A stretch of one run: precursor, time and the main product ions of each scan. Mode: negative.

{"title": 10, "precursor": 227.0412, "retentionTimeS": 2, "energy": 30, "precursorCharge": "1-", "productMz": [59.0138], "relInt": [9999]}

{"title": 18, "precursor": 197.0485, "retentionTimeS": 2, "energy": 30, "productMz": [59.0138, 116.9284, 176.8951, 177.8947, 178.8921, 194.9057], "relInt": [6860, 693, 4123, 3540, 1760, 9999]}

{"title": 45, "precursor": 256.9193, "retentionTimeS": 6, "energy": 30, "productMz": [80.9168, 82.9541, 84.9511, 154.9471, 219.8454, 221.8421, 255.2328], "relInt": [1243, 8266, 696, 499, 717, 492, 9999]}

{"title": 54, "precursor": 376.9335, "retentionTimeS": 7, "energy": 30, "productMz": [82.9541, 96.9600, 124.9913, 226.9868, 227.9866, 317.0369], "relInt": [775, 999, 9999, 3381, 588, 842]}

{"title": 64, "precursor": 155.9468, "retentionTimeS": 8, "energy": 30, "productMz": [59.0138, 96.9600, 113.0605, 155.9466], "relInt": [9999, 614, 429, 1181]}

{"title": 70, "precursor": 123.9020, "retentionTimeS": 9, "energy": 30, "productMz": [96.9600, 123.9019], "relInt": [9999, 816]}

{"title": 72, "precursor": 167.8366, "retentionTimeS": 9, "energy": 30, "productMz": [76.9700, 77.9694, 93.0014, 94.9806, 96.9600, 125.0971, 132.8677, 134.8652, 149.0094, 150.0091, 150.9887, 151.0053, 152.9677, 153.0063, 166.0508, 167.8365], "relInt": [8007, 402, 546, 4397, 661, 2074, 9999, 2114, 8412, 1034, 3894, 640, 408, 709, 997, 1977]}

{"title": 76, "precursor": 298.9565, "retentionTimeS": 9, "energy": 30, "productMz": [59.0138, 82.9541, 96.9600, 124.9913, 239.0593, 297.1528, 297.2431], "relInt": [9999, 425, 520, 3659, 773, 1637, 470]}

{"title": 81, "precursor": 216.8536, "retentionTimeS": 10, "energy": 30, "productMz": [59.0138, 96.9600, 116.9277, 154.9472, 155.9467, 156.9432, 172.9577, 174.9922, 196.9943, 199.8508, 200.8507, 216.8533], "relInt": [9999, 1559, 723, 4770, 815, 774, 520, 5322, 423, 1523, 473, 1621]}

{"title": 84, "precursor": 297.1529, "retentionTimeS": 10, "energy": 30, "productMz": [59.0138, 82.9542, 96.9600, 124.9913, 183.0114, 239.0596, 279.8563, 297.1527], "relInt": [9999, 568, 853, 6337, 600, 810, 429, 9843]}

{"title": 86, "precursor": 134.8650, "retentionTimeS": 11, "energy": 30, "productMz": [71.0139, 80.9651, 99.9258, 115.0035, 132.8677, 132.9004, 133.0141, 134.8658], "relInt": [1311, 1404, 1961, 1764, 2693, 1763, 714, 9999]}

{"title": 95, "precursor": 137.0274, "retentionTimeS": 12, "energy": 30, "productMz": [76.9700, 94.9806, 95.9802, 99.9257, 108.0216, 134.8662, 134.8946], "relInt": [1120, 8928, 426, 561, 869, 513, 9999]}

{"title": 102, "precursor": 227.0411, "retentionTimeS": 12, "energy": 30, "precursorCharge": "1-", "productMz": [59.0138], "relInt": [9999]}

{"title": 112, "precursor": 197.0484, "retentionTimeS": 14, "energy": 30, "productMz": [59.0137, 116.9285, 176.8951, 177.8949, 178.8920, 194.9056], "relInt": [3733, 623, 4519, 3484, 1904, 9999]}

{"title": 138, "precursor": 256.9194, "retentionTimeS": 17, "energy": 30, "productMz": [80.9168, 82.9541, 84.9511, 154.9471, 172.9578, 255.2327], "relInt": [732, 7524, 830, 1005, 485, 9999]}

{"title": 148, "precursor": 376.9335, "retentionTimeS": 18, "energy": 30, "productMz": [59.0138, 82.9541, 96.9601, 124.9913, 208.9766, 226.9866, 227.9869, 317.0370], "relInt": [487, 1726, 1101, 9999, 405, 4033, 727, 961]}

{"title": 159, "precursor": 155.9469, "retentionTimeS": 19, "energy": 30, "productMz": [59.0138, 96.9600, 155.9469], "relInt": [9999, 644, 1487]}

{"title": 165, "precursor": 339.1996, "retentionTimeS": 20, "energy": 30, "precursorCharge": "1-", "productMz": [59.0137, 82.9541, 84.9512, 183.0121, 339.1995], "relInt": [230, 1401, 5512, 692, 9999]}

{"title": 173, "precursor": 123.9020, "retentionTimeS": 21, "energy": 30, "productMz": [96.9600, 123.9019], "relInt": [9999, 1474]}

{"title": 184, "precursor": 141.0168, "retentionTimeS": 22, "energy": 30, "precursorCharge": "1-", "productMz": [59.0138], "relInt": [9999]}

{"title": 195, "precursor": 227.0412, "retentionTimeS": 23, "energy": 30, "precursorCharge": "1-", "productMz": [59.0138], "relInt": [9999]}

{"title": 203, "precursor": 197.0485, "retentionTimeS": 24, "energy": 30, "productMz": [59.0138, 176.8951, 177.8946, 178.8915, 194.9057], "relInt": [9999, 3545, 3076, 1277, 9945]}

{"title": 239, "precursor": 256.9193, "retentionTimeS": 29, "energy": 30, "productMz": [82.9541, 84.9511, 154.9472, 172.9575, 196.9941, 255.2328], "relInt": [5624, 660, 1428, 1078, 433, 9999]}

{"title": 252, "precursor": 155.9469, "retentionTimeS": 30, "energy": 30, "productMz": [59.0138, 155.9466], "relInt": [9999, 1177]}

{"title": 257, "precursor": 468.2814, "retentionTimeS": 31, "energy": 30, "productMz": [59.0138, 61.9883, 274.8808, 292.8913, 370.8685], "relInt": [2583, 9999, 695, 1614, 3698]}

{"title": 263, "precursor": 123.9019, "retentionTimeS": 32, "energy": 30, "productMz": [61.9883, 96.9600, 123.9019], "relInt": [463, 9999, 2605]}

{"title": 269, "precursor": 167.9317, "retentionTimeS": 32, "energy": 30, "productMz": [61.9883, 76.9700, 82.9541, 84.9511, 94.9806, 125.0971, 132.8678, 134.8654, 149.0093, 150.0091, 150.9886, 153.0066, 166.0508, 167.9318], "relInt": [7016, 5053, 9999, 1046, 2135, 2107, 2636, 914, 5009, 569, 2568, 630, 720, 432]}

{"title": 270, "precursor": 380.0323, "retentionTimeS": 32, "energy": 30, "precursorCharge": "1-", "productMz": [61.9883, 82.9541, 84.9511], "relInt": [9999, 718, 1067]}

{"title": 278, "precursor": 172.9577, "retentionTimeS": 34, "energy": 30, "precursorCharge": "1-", "productMz": [154.9472, 155.9467, 172.9577], "relInt": [9999, 1136, 1295]}

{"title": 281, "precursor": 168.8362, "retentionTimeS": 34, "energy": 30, "productMz": [61.9883, 76.9700, 82.9541, 84.9512, 94.9806, 125.0972, 132.8677, 134.8654, 149.0094, 150.9887, 153.0062, 167.0201], "relInt": [9579, 2196, 9999, 4314, 986, 1311, 1728, 1527, 1905, 1155, 423, 2198]}

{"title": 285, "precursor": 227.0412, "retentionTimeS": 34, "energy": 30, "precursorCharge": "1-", "productMz": [59.0138], "relInt": [9999]}

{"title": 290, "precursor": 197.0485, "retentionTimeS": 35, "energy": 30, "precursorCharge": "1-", "productMz": [59.0138, 154.9465, 176.8952, 177.8944, 178.8933, 194.9057], "relInt": [9999, 499, 1219, 804, 436, 3213]}

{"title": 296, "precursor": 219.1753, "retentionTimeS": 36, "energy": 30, "productMz": [59.0138, 60.0169, 61.9882, 154.9469, 156.9440, 172.9577, 174.9922, 175.9954, 178.9852, 217.0030, 219.1751], "relInt": [914, 82, 96, 140, 66, 184, 310, 82, 63, 198, 9999]}

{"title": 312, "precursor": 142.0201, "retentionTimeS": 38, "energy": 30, "productMz": [59.0138], "relInt": [9999]}

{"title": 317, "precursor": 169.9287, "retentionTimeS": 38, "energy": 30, "productMz": [61.9883, 82.9541, 84.9511, 125.0971, 134.8653, 150.9887], "relInt": [9999, 7607, 7392, 1098, 948, 507]}

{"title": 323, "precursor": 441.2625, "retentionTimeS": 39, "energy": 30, "productMz": [59.0137, 61.9883, 73.0286, 74.0913, 82.9538, 91.9156, 124.9911, 148.1064, 166.8553, 194.9410, 222.7796, 274.8813, 292.8916, 340.2811, 370.8685, 413.7737], "relInt": [2734, 5561, 491, 484, 667, 688, 673, 502, 535, 705, 530, 3017, 5190, 568, 9999, 503]}

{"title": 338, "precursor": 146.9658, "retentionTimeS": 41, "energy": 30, "productMz": [61.9883], "relInt": [9999]}

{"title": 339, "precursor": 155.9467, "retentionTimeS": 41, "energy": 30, "productMz": [59.0138, 155.9469], "relInt": [9999, 920]}

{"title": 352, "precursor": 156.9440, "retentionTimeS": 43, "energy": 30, "productMz": [59.0138, 60.0169, 100.9334, 113.0607, 115.9205, 154.9472, 156.9429], "relInt": [9999, 540, 518, 488, 657, 4541, 780]}

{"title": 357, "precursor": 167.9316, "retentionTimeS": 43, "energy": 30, "productMz": [61.9883, 76.9700, 82.9541, 84.9511, 94.9805, 124.0149, 125.0971, 132.8677, 134.8653, 149.0093, 150.9886, 167.9313], "relInt": [7148, 2355, 9999, 856, 779, 503, 754, 2086, 1012, 1898, 988, 404]}

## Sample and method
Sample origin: Homo sapiens
Acquired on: Thermo Q Exactive Orbitrap
Clinical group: treatment-resistant depression
Material: blood serum
Sample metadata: chromatography: Reversed phase; ACQUITY UPLC BEH C18 (50 x 2.1 mm, 1.7 µm); treatment: D; sample source: Blood serum
Project: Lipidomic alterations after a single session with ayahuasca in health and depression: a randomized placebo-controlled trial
